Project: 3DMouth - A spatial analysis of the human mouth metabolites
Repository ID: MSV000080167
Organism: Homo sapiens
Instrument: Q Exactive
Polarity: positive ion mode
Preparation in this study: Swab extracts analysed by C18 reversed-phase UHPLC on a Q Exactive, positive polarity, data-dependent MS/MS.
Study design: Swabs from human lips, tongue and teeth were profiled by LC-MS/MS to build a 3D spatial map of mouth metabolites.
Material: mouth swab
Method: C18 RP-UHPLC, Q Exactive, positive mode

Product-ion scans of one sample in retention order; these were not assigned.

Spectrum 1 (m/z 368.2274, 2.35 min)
89.0612 3
101.0609 2
106.0666 2
108.0823 3
111.0442 9
114.0915 23
115.0961 3
123.0932 10
129.0547 5
149.0728 4
151.0864 19
152.0905 5
155.0701 21
156.0760 3
158.1174 17
159.1227 2
173.0808 27
174.0865 3
199.0995 4
217.0776 3
217.1068 100
218.1103 14
219.0802 2
239.0886 17
261.1332 9
323.1696 6
347.1277 4
348.1378 5

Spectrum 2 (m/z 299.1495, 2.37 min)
84.9601 3
102.0915 2
106.0654 8
108.0684 6
114.0915 6
123.0917 100
124.0757 3
124.0952 9
133.0760 1
149.0708 4
151.0864 29
152.0899 3
158.1173 5
159.0327 3
163.0275 4
185.0117 2
187.0272 1
190.0491 2
191.0228 1
191.0457 2
193.0972 1
193.1381 1
203.0224 4
229.0378 4
247.0484 2
255.0527 3
273.0640 4
299.1491 3

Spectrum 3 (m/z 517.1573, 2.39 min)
84.9599 1
159.0332 1
163.0278 2
185.0118 1
191.0226 1
203.0226 2
229.0379 3
247.0487 1
255.0538 2
273.0642 4
301.0591 100
302.0624 15
303.0625 2
319.0696 36
320.0728 6

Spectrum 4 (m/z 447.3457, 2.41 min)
89.0609 19
103.0401 5
103.0767 18
111.0450 5
114.0927 13
123.0918 22
133.0864 9
147.1030 5
149.0708 52
149.1092 6
150.0764 14
155.0698 23
158.1190 4
167.0833 5
167.1176 60
173.0826 6
175.0878 9
193.0971 54
194.1025 6
217.1096 6
237.1266 4
255.1351 4
275.1158 4
301.0280 7
301.0587 100
302.0674 16
319.0699 44
320.0736 4

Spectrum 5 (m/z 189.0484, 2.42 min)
83.0498 8
85.0289 7
85.0653 10
90.9491 5
101.0600 10
111.0448 22
115.0424 4
116.9650 23
124.0463 44
129.0545 10
132.9582 7
133.0515 28
134.9738 31
137.0359 6
139.9836 4
145.0238 4
146.0411 37
149.0728 9
155.0464 30
155.0721 23
160.9915 8
163.0298 4
167.9769 7
173.0809 20
176.9843 8
178.9999 100
180.0028 6
181.0033 8

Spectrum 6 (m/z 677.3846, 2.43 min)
83.0497 2
84.0813 1
111.0443 4
114.0915 40
115.0948 3
127.0755 1
129.0548 1
155.0701 33
156.0736 3
158.1174 100
159.1209 10
173.0807 7
217.1068 5
389.1807 2
433.2064 9
434.2099 2
677.3845 29

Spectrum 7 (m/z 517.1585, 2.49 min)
84.9611 1
89.0609 1
114.0913 3
158.1174 3
159.0341 1
163.0293 2
185.0140 1
203.0250 2
229.0418 2
247.0527 1
255.0581 1
273.0642 5
301.0590 100
302.0627 14
303.0676 2
319.0356 2
319.0695 35
320.0728 5
517.1648 1

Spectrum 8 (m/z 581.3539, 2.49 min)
83.0859 2
114.0915 34
115.0948 3
158.1174 100
159.1207 8
175.0504 3
193.0606 9
193.0968 8
219.0759 6
237.0866 60
238.0901 7
245.1855 9
319.1648 11
320.1685 2
337.1756 9
338.1784 2
437.2781 1
581.3541 32

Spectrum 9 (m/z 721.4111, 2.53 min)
83.0495 2
84.0813 1
111.0442 4
114.0915 37
115.0949 2
155.0701 27
156.0733 2
158.1174 100
159.1208 9
173.0806 8
217.1066 5
261.1329 2
389.1800 3
433.2064 1
477.2321 5
478.2370 1
721.4103 38

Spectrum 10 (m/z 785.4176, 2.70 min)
83.0495 1
84.0811 1
89.0600 1
107.0703 1
111.0442 3
114.0915 38
115.0948 3
129.0545 1
151.0963 1
155.0701 14
156.0733 1
158.1174 100
159.1209 8
173.0808 7
217.1068 5
219.0761 21
220.0800 2
237.0867 1
245.1860 2
261.1331 4
263.1023 3
281.1139 1
325.1389 7
326.1417 1
347.1598 2
435.1771 1
541.2379 3
785.4167 25

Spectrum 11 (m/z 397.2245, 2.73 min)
77.0062 1
87.0452 4
89.0603 4
95.0163 16
101.0605 1
103.0757 100
104.0802 4
109.0318 7
111.0455 4
114.0914 12
116.0718 1
117.0922 1
121.0318 5
123.0917 14
129.0565 3
135.0471 7
145.0692 1
147.0470 14
147.1017 15
149.0707 10
155.0718 4
158.1195 10
165.0593 1
191.0736 5
202.1100 2
215.1191 2
233.1318 3
271.1581 1

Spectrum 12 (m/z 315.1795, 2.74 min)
102.0927 6
103.0767 5
106.0654 10
114.0915 36
122.0841 7
123.0918 100
123.1185 6
124.0759 17
124.0954 10
126.0914 34
127.0753 12
139.0882 8
140.0705 8
143.0959 6
149.0710 29
150.0761 5
155.0702 26
158.1174 41
167.0817 15
167.1202 29
175.0864 10
176.0914 8
193.0970 27
202.1078 8
216.1265 6
273.0408 8
289.1200 6
289.2118 10

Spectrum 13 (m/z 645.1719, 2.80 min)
84.9600 3
100.9912 2
114.0915 5
119.0017 7
137.0120 4
145.0170 6
155.0701 4
158.1174 14
163.0276 67
164.0309 3
181.0381 19
191.0225 96
192.0258 6
209.0330 18
210.0367 1
365.0651 100
366.0683 18
367.0696 2
383.0757 19
384.0790 4
403.1965 2

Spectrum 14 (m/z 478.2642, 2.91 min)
89.0610 28
91.0097 5
103.0765 11
111.0454 10
112.0772 5
114.0916 85
123.0918 36
144.0335 5
149.0730 28
152.0725 8
155.0721 65
156.0748 9
158.1173 100
173.0828 10
217.1084 7
219.0810 6
236.1059 9
278.0244 6
356.1829 8
357.6833 7
389.1880 8
433.2142 40
478.2705 32

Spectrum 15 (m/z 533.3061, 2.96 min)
87.0445 5
89.0601 58
102.0917 4
103.0756 100
104.0789 6
107.0704 4
114.0913 5
121.0762 2
123.0917 5
131.0704 2
133.0858 46
134.0896 3
147.1014 40
148.1049 3
149.0708 14
158.1177 6
175.0858 6
177.1122 14
191.1277 2
193.0969 97
194.1004 13
219.0761 3
221.1377 2
341.2173 2
385.2427 17
386.2466 3
447.3439 2
533.3027 26

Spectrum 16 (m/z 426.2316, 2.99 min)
83.0497 2
85.0659 1
87.0444 7
88.0761 4
89.0601 5
101.0600 3
104.0719 1
111.0443 13
114.0915 10
123.0917 3
129.0547 5
133.0859 2
149.0708 3
155.0700 26
156.0736 2
158.1174 11
173.0807 35
174.0838 3
175.0863 2
193.0971 2
199.0960 5
217.1068 100
218.1101 14
261.1330 10
262.1383 1
288.1620 2
323.1696 9
324.1732 2

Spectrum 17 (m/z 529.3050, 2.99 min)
87.0453 4
89.0602 7
95.0163 27
101.0610 4
103.0756 100
104.0791 6
114.0915 53
121.0330 7
123.0917 20
135.0487 4
145.0695 4
147.0471 41
147.1015 15
149.0708 18
155.0722 6
158.1171 12
165.0577 7
173.0825 5
191.0732 13
193.0970 6
215.1174 5
217.1070 6
219.0795 4
233.1284 7
259.1074 7
297.1392 6
365.1765 4
403.2054 5

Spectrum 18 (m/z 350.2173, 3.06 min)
83.0496 5
87.0445 6
89.0602 3
99.0445 4
101.0600 5
111.0443 31
114.0915 7
129.0546 13
131.0704 3
135.0804 3
147.0653 3
149.0706 2
155.0701 35
156.0736 4
158.1175 3
173.0807 43
174.0841 4
181.0857 8
185.0806 13
199.0963 8
217.1068 100
218.1102 14
227.0911 18
228.0945 3
271.1172 6
333.1539 38
334.1570 8
350.2170 2

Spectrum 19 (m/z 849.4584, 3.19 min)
83.0496 2
84.0812 2
111.0443 5
114.0915 39
115.0948 2
127.0756 1
129.0547 2
155.0701 27
156.0735 2
158.1174 100
159.1209 9
173.0807 12
174.0841 1
217.1067 7
389.1797 1
605.2796 3
606.2827 1
849.4577 23

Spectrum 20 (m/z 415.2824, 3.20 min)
75.1003 3
83.0859 5
89.0601 3
100.0760 18
106.0653 4
107.0704 5
108.0682 3
123.0917 100
124.0952 8
149.0708 37
150.0745 4
167.0813 50
168.0850 5
175.0499 3
193.0605 3
219.0761 4
222.1597 8
248.1389 16
249.1416 3
253.1441 3
289.0359 2
297.1340 26
298.1373 6
315.1445 39
316.1476 9
339.1543 4
370.2231 27
371.2261 8

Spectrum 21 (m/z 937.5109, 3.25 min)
83.0496 2
84.0812 1
111.0442 5
114.0915 39
115.0948 2
127.0754 2
129.0546 1
155.0701 31
156.0735 3
158.1173 100
159.1208 8
173.0806 8
217.1068 5
261.1328 2
389.1803 1
693.3329 2
937.5102 16

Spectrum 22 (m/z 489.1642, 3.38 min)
87.0444 5
89.0601 8
103.0756 15
114.0914 12
123.0918 9
133.0859 6
145.0167 4
147.1015 5
149.0709 12
155.0700 7
158.1173 13
163.0276 28
167.1176 7
173.0805 3
181.0379 8
193.0969 4
207.0537 5
251.0798 100
252.0831 11
255.0537 8
273.0640 38
274.0675 5
291.0748 10
317.0901 6
361.1165 36
362.1192 5
449.2348 9
489.1644 84

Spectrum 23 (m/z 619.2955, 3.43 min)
89.0602 8
103.0757 8
106.0654 7
107.0706 7
111.0442 13
123.0918 100
124.0951 6
149.0709 96
150.0745 9
155.0701 38
173.0806 20
175.0501 12
193.0604 12
193.0969 24
213.1022 13
215.1176 18
217.1067 36
219.0761 15
233.1283 16
251.1023 27
252.1055 18
255.1335 26
259.1075 26
261.1326 9
297.1340 25
365.1696 19
403.1978 13
513.2332 14

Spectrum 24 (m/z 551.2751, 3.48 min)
89.0609 1
107.0720 1
108.0692 1
114.0917 3
123.0918 19
124.0965 2
149.0709 15
150.0762 1
155.0720 1
158.1175 5
167.0828 1
186.1504 1
193.0970 2
219.0788 1
251.0823 1
255.1330 3
271.1555 3
273.0689 2
291.0780 1
297.1353 3
323.1147 1
403.2034 1
447.1130 1
551.2833 100

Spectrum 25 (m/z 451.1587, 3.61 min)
83.0496 1
89.0601 1
100.0760 1
103.0756 3
111.0442 3
114.0915 25
115.0948 2
129.0546 1
133.0860 1
155.0700 15
156.0733 1
158.1174 2
173.0807 6
177.1269 2
193.0975 1
217.1067 5
219.0760 8
229.1541 2
237.0867 1
247.1647 1
249.1476 1
261.1328 2
389.1801 1
405.2744 1
407.1685 2
433.2064 6
434.2098 3
451.1583 100

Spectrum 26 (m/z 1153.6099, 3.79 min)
83.0497 2
84.0812 2
111.0443 6
114.0915 41
115.0948 2
127.0756 2
129.0548 2
155.0701 35
156.0736 3
158.1174 100
159.1208 7
173.0808 8
217.1068 4
261.1323 1
1153.6106 6

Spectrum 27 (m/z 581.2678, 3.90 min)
83.0496 9
111.0443 24
129.0546 6
149.0708 16
155.0701 100
156.0735 9
173.0807 23
175.0501 11
175.0865 6
193.0970 22
213.1017 13
215.1178 6
217.1069 15
231.1125 20
241.0966 9
259.1074 74
260.1105 12
285.1228 6
303.1334 16
347.1595 5
365.1702 9
433.2060 7
475.2065 9
495.2775 5
519.2333 5
537.2435 5
563.2584 5
581.2661 19

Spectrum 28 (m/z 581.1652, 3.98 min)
111.0443 5
145.0167 3
149.0710 4
155.0701 22
158.1174 2
163.0276 23
173.0807 6
181.0380 6
193.0969 4
207.0540 4
213.1013 2
217.1069 5
219.0756 3
231.1126 3
251.0798 100
252.0831 10
255.0533 6
259.1072 15
260.1114 2
273.0641 22
274.0667 3
291.0747 5
303.1332 3
317.0903 5
361.1165 67
362.1200 12
475.2051 2
581.1643 20

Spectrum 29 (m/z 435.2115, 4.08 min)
83.0496 9
83.0859 2
84.0528 3
89.0237 1
101.0599 3
111.0442 21
112.0475 8
113.0597 3
127.0753 6
128.0786 3
129.0545 3
155.0700 100
156.0734 63
157.0749 12
173.0806 21
174.0839 14
175.0859 3
199.0962 2
200.2368 2
217.1066 12
218.1100 12
219.1120 3
261.1326 1
262.1362 2
346.1570 2
390.1833 9
391.1852 3
435.2115 16

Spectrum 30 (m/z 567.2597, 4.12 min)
83.0496 13
101.0600 13
111.0442 62
123.0805 6
129.0546 29
147.0651 7
149.0708 24
155.0700 72
173.0807 59
174.0840 5
181.0618 12
185.0805 24
217.1067 45
229.1065 11
251.0799 7
259.1075 11
273.0641 9
289.1114 40
291.1431 8
322.1167 7
333.1446 5
353.1350 46
401.1800 100
402.1835 24
419.1898 6
489.1634 7
549.2427 9
567.2524 21

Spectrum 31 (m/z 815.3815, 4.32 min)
83.0497 5
111.0442 20
129.0546 7
149.0709 23
155.0701 100
156.0735 9
173.0808 51
174.0842 5
175.0503 6
175.0865 7
193.0970 28
199.0964 4
213.1020 14
215.1179 6
217.1068 52
218.1101 6
231.1127 4
259.1073 35
260.1108 6
261.1329 7
303.1332 5
365.1702 25
366.1735 6
389.1795 11
433.2062 28
434.2094 7
581.2686 8
649.3062 7

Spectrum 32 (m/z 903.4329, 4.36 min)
83.0496 5
111.0442 17
129.0546 6
149.0708 19
155.0701 100
156.0733 9
173.0807 30
175.0502 6
175.0865 5
193.0969 24
199.0962 3
213.1019 12
215.1176 4
217.1067 40
218.1102 4
231.1125 4
259.1073 29
260.1104 4
261.1330 11
303.1333 5
365.1700 17
366.1737 4
389.1798 6
433.2063 22
434.2095 5
581.2694 5
649.3054 10
650.3091 4

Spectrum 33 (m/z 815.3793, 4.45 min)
83.0496 5
111.0442 24
129.0546 7
149.0708 20
155.0701 100
156.0734 10
173.0807 52
174.0838 5
175.0500 6
175.0868 5
193.0969 27
213.1019 11
215.1176 5
217.1067 49
218.1102 5
231.1122 8
241.0964 5
259.1073 40
260.1104 6
261.1332 7
303.1335 7
365.1700 25
366.1736 6
389.1800 10
433.2061 22
434.2093 5
581.2698 6
649.3047 5

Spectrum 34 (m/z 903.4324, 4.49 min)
83.0496 6
111.0442 19
127.0753 4
129.0545 6
149.0708 17
155.0700 100
156.0734 8
173.0806 29
175.0500 5
175.0864 5
193.0969 22
213.1018 9
215.1175 4
217.1067 36
218.1099 4
231.1124 7
241.0966 4
259.1072 32
260.1104 5
261.1329 9
303.1332 6
365.1699 16
366.1728 3
389.1797 6
433.2061 17
434.2096 4
581.2695 5
649.3052 9

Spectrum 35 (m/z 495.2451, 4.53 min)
83.0496 6
83.0860 2
89.0602 5
101.0600 4
111.0442 19
114.0915 3
127.0754 4
129.0546 7
155.0701 100
156.0735 10
173.0807 44
174.0840 5
181.0621 2
199.0962 4
217.1068 40
218.1101 5
219.0760 8
261.1329 21
262.1365 4
273.0641 2
280.1062 17
345.1542 3
389.1800 17
390.1835 4
433.2063 14
434.2094 5
477.2322 11
478.2360 4

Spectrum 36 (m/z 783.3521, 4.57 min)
83.0497 11
101.0601 8
111.0443 53
123.0805 5
129.0547 24
147.0651 6
149.0709 21
155.0701 100
156.0735 8
158.1172 6
173.0807 62
174.0842 5
185.0807 16
193.0971 15
213.1022 9
217.1068 49
218.1105 6
229.1067 13
259.1075 21
273.0972 13
365.1703 14
389.1804 9
401.1801 32
402.1841 7
433.2061 15
617.2799 42
618.2830 13
783.3531 18

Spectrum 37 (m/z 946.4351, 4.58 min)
83.0497 6
89.0601 4
100.0760 7
107.0705 8
111.0443 21
128.0706 21
129.0546 6
149.0708 25
155.0701 100
156.0757 7
173.0807 30
175.0866 4
192.0764 16
193.0969 15
198.0759 7
217.1068 37
218.1102 4
219.0762 22
236.1023 7
255.1335 13
259.1073 17
261.1328 9
365.1700 13
389.1789 4
408.1760 14
409.1913 4
433.2061 14
649.3058 6

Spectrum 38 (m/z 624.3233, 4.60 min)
83.0496 4
89.0601 4
103.0757 14
111.0443 14
113.0599 100
114.0632 7
123.0917 2
127.0755 3
129.0547 5
133.0862 2
147.1014 4
149.0710 3
155.0701 84
156.0735 7
173.0807 23
175.0964 10
195.0496 3
199.0967 3
217.1068 33
218.1100 4
225.0426 9
261.1328 10
329.1588 13
330.1616 2
389.1801 6
433.2061 34
434.2096 9
545.2586 3

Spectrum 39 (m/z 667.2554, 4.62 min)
83.0496 1
89.0602 1
103.0757 3
111.0442 2
129.0544 1
147.1013 1
155.0700 10
156.0734 1
173.0807 4
200.2370 2
217.1066 5
219.0760 3
225.0425 2
237.0863 1
261.1328 1
345.1528 1
389.1801 2
405.1627 1
431.1499 1
433.2065 2
475.2081 1
493.2148 2
494.2173 1
501.1830 1
519.1940 2
520.1965 1
623.2663 1
667.2576 100

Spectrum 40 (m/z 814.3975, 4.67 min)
83.0496 5
103.0757 5
111.0442 20
129.0547 6
149.0709 7
155.0701 100
156.0736 12
158.1175 7
173.0807 37
174.0841 6
193.0972 14
213.1053 6
217.1068 31
218.1100 6
231.1125 8
259.1073 40
260.1108 6
261.1328 6
303.1331 10
365.1699 8
389.1797 8
433.2059 12
434.2095 8
475.2067 6
519.2343 5
649.3067 5
797.3688 27
798.3721 15

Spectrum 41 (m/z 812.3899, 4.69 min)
83.0496 4
101.0600 4
111.0442 18
129.0546 6
149.0707 3
155.0701 100
156.0734 7
173.0807 61
174.0840 5
193.0970 4
199.0962 4
217.1068 52
218.1100 6
231.1123 3
259.1073 10
261.1330 6
303.1341 3
345.1538 4
389.1800 17
390.1832 3
433.2063 34
434.2099 7
561.2534 5
605.2802 5
649.3054 8
650.3058 3
777.3514 3
797.3686 11

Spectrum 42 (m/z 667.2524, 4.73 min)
83.0496 1
89.0601 1
103.0756 4
111.0442 5
114.0914 1
127.0753 1
129.0546 2
147.1015 1
155.0701 25
156.0734 2
173.0807 12
174.0842 1
175.0864 2
193.0966 1
199.0961 1
217.1067 14
218.1101 1
225.0425 2
261.1327 3
345.1531 1
389.1804 3
433.2062 6
434.2084 2
493.2143 2
501.1848 1
519.1926 2
649.3052 2
667.2578 100

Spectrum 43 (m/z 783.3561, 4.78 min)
83.0496 11
101.0611 8
111.0442 50
129.0546 21
149.0708 22
155.0701 100
156.0736 9
173.0806 56
175.0501 7
185.0806 21
193.0970 30
213.1021 12
217.1068 47
229.1067 12
231.1124 11
241.1006 7
259.1072 44
260.1100 7
303.1330 6
365.1702 29
401.1799 53
402.1833 11
433.2062 9
617.2794 20
618.2838 7
635.2902 6
765.3432 7
783.3528 14

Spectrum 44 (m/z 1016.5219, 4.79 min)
83.0504 5
101.0607 2
111.0443 13
113.0607 1
114.0925 2
127.0769 4
129.0560 4
155.0701 100
156.0737 8
173.0808 30
174.0858 2
199.0985 2
217.1067 47
218.1141 4
261.1326 14
262.1384 1
345.1568 3
347.1335 1
389.1804 10
433.2061 38
434.2096 10
477.2314 8
605.2889 3
649.3060 24
650.3112 7
693.3447 4
865.4034 10
866.4256 6

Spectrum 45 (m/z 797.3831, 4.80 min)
83.0497 3
87.0445 31
103.0757 6
111.0442 11
129.0546 4
155.0701 72
156.0734 5
163.0275 8
173.0807 18
181.0384 3
217.1068 25
251.0798 82
252.0830 9
255.0534 4
261.1328 6
273.0640 22
291.0746 5
303.1432 8
317.0901 7
361.1164 100
362.1199 17
389.1802 3
433.2063 16
434.2101 3
471.1533 22
472.1566 6
577.2172 4
649.3066 4

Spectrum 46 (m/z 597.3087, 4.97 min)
103.0756 1
155.0700 1
173.0812 1
217.1075 1
389.2144 2
597.3089 100

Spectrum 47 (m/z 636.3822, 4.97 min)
87.0445 3
89.0601 4
95.0163 4
103.0756 100
104.0789 5
111.0442 2
115.0754 4
117.0910 3
121.0317 1
133.0859 3
147.0470 14
147.1014 26
148.1048 2
155.0701 3
159.1014 4
165.0576 2
167.0551 2
173.0807 2
181.0708 3
191.0731 6
193.0710 2
207.0865 6
217.1064 2
235.0992 3
251.1124 4
263.1127 3
295.1385 1
447.3450 2

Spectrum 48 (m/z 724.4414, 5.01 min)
87.0445 4
89.0602 7
95.0163 5
101.0600 7
103.0757 100
104.0791 6
111.0443 6
115.0755 4
117.0911 5
123.0917 7
133.0858 4
147.0471 12
147.1014 27
149.0708 6
155.0701 30
156.0737 4
159.1016 4
173.0807 10
191.0731 5
207.0867 6
217.1069 9
251.1162 5
263.1126 3
273.0638 5
337.1215 3
344.1298 9
401.1454 6
402.1533 4

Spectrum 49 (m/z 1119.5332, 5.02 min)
83.0497 7
111.0442 18
127.0753 4
129.0546 6
149.0709 10
155.0701 100
156.0735 8
173.0807 26
175.0502 5
175.0868 5
193.0970 19
199.0963 4
213.1019 8
215.1178 4
217.1068 31
218.1100 3
231.1126 7
241.0969 4
259.1074 30
260.1108 4
261.1329 9
303.1334 6
365.1702 15
389.1801 5
433.2064 15
434.2088 3
581.2700 5
649.3058 7

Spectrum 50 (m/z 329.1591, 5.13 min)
83.0497 8
83.0860 2
85.0652 1
89.0237 1
98.9845 4
99.0443 1
111.0442 7
113.0599 37
114.0633 2
127.0754 6
129.0548 3
129.0909 4
137.0594 2
145.0218 1
149.0709 2
155.0701 100
156.0735 8
163.0277 2
173.0806 1
179.0000 2
181.0618 3
223.0902 3
251.0799 5
271.0257 1
273.0631 4
285.1324 3
289.0368 2
329.1589 13

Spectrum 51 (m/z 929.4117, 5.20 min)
83.0496 7
89.0601 3
101.0600 3
107.0705 4
111.0443 19
127.0754 4
129.0546 4
155.0701 100
156.0735 8
173.0807 29
174.0840 3
175.0501 2
199.0962 4
217.1068 37
218.1103 4
219.0761 42
220.0795 5
261.1328 8
263.1022 4
281.1126 6
325.1389 4
389.1801 7
433.2063 16
434.2099 4
435.1745 5
649.3065 6
650.3092 2
929.4117 2
